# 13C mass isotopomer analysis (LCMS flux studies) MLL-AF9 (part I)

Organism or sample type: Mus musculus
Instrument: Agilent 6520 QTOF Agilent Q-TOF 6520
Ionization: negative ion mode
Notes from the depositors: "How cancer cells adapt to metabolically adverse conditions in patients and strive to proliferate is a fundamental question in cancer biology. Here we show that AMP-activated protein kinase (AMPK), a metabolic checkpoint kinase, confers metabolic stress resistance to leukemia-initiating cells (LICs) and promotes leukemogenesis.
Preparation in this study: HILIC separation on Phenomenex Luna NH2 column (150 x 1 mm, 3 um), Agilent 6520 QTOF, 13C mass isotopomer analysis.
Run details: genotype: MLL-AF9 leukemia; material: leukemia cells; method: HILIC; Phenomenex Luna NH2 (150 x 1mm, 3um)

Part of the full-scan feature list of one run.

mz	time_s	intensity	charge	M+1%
465.156	690	1.8e3	-	-
744.551	690	1.4e3	-	-
445.132	691	1.2e3	-	-
161.056	694	2.0e3	-	-
331.918	695	2.0e3	-	-
333.134	696	1.4e3	-	-
289.064	696	1.3e3	-	-
202.082	698	1.4e3	-	-
165.039	699	5.1e3	1	19
327.031	699	2.5e3	-	-
248.042	700	1.5e3	-	-
392.165	701	2.1e3	-	-
329.091	701	2.0e3	-	-
150.884	701	1.7e3	-	-
209.934	701	1.3e3	-	-
305.001	702	1.7e3	-	-
356.995	702	1.4e3	-	-
805.985	703	4.8e3	-	-
818.588	703	2.7e3	-	-
330.082	703	1.7e3	-	-
426.994	703	1.7e3	-	-
173.005	703	1.5e3	-	-
303.000	704	3.7e3	-	-
171.005	704	3.1e3	-	-
152.994	704	2.1e3	-	-
347.093	704	1.4e3	-	-
191.066	705	4.6e3	-	-
233.075	705	3.8e3	-	-
168.912	705	1.3e3	-	-
311.910	706	1.6e3	-	-
174.953	706	1.3e3	-	-
288.908	707	3.6e3	-	-
292.891	707	2.8e3	-	-
196.902	707	1.9e3	-	-
248.045	707	1.7e3	-	-
287.910	707	1.4e3	-	-
179.055	708	3.5e3	1	15
232.094	708	2.3e3	-	-
218.079	708	2.0e3	-	-
433.188	708	1.5e3	-	-
